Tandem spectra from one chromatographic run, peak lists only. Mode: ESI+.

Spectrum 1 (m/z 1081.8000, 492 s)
381.2618:100|211.1308:69|382.2650:65|363.2512:23|552.3961:21|193.1203:19|212.1342:19|551.3930:18|364.2546:16|383.2675:12
553.3993:6|194.1236:5|365.2573:3

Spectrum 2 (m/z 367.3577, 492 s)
57.0707:100|71.0863:80|69.0707:62|83.0862:62|95.0862:49|97.1018:46|81.0706:45|85.1019:38|121.1017:34|135.1172:34
149.1328:30|109.1017:29|93.0705:27|107.0863:25|55.0550:21|97.0655:21|111.0810:19|67.0551:19|111.1174:18|163.1483:16
139.1125:13|125.0967:12|177.1639:11|79.0546:6|191.1796:5|123.1170:5|85.0654:5|153.1282:4|167.1437:3|125.1333:3
282.0360:3|57.0345:3|102.9585:3|99.0814:3

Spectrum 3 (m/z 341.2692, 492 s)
69.0707:100|153.1277:83|83.0863:47|95.0859:27|135.1174:18|125.1330:18|97.0653:16|57.0706:15|171.1386:14|55.0550:13
111.0811:7|109.1017:7|87.0447:6|107.0861:6|81.0706:6|154.1313:5|202.0741:4|102.0904:3|182.1889:3|108.0254:3

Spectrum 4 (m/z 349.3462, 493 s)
69.0706:100|83.0861:81|95.0861:75|97.1016:71|81.0705:68|109.1015:52|57.0707:43|55.0550:41|67.0549:35|111.1172:31
71.0862:28|121.1013:26|135.1169:20|123.1170:20|93.0704:17|85.1018:16|107.0859:15|149.1327:14|137.1330:9|331.3365:9
97.0651:8|79.0547:7|349.3469:7|163.1483:7|151.1481:6|85.0653:5|177.1642:5|125.1326:5|111.0806:3|98.1050:3
71.0497:2|125.0963:2

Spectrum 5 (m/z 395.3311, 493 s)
69.0706:100|83.0861:27|98.0969:22|57.0706:18|251.1794:10|81.0704:10|311.1171:9|211.1483:9|293.2263:9|213.1641:7
95.0860:7|199.1482:7|253.1949:6|377.3203:6|55.0550:6|109.1016:6|157.1015:5|197.1323:5|395.3309:5|159.1168:5
225.1638:4|107.0859:4|185.1318:4|223.1480:4|209.1326:4|183.1172:4|121.1016:4|171.1165:4|182.1542:4|307.2417:4
311.2382:4|195.1175:3|70.0739:3|237.1652:3|269.2271:3|133.1018:3

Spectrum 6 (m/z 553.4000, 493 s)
211.1306:100|382.2646:69|212.1340:54|381.2615:37|383.2670:22|193.1204:22|364.2539:14|194.1237:12|213.1365:12|363.2498:7
89.0602:6|365.2570:4|553.3955:4|95.0861:3

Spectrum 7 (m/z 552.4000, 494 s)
211.1309:100|381.2619:67|382.2654:23|193.1203:23|212.1344:16|363.2514:11|89.0603:9|364.2547:4|194.1239:4|57.0706:4
71.0863:3|85.1018:2|69.0705:2

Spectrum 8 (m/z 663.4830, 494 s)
663.4807:100|93.0706:1|351.2147:1|547.8586:1|135.0024:1|105.0710:1

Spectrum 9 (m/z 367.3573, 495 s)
57.0706:100|71.0862:71|69.0705:70|95.0859:54|83.0861:54|81.0704:46|97.1014:44|85.1017:41|121.1013:37|109.1014:34
55.0550:30|135.1169:29|107.0858:28|149.1329:23|111.1173:22|93.0703:20|67.0548:18|125.0962:18|97.0652:17|123.1168:16
183.1854:16|139.1116:15|163.1481:14|111.0808:13|177.1638:5|159.1166:4|137.1324:4|79.0546:4|85.0653:4|133.1012:4
349.3193:3|229.8987:3|153.1280:3|57.0340:3|167.1429:3|181.1585:3

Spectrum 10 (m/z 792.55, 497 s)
792.5516:100|507.2761:4|353.2293:2|81.0704:2|508.2813:2|95.0860:1|101.0714:1|109.1014:1|85.0766:1|89.0602:1
119.0859:1|67.0547:1|107.0860:1

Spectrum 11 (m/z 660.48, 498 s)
660.4780:100|375.2014:4|376.2065:1

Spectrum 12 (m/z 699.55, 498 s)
311.2963:100|312.2996:36|89.0607:22|133.0869:7|71.0865:3|57.0709:3

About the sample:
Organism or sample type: Euphorbiaceae
Instrument: Q-Exactive Plus
Preparation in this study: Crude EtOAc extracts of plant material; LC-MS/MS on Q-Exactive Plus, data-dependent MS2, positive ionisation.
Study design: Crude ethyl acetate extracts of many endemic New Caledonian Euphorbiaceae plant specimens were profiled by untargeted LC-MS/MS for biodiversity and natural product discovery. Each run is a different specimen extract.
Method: Q-Exactive Plus, ddMS2, positive mode
Setting: New Caledonia
Extract: ethyl acetate
Material: plant crude extract
Data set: New Caledonian Euphorbiaceae part2
MassIVE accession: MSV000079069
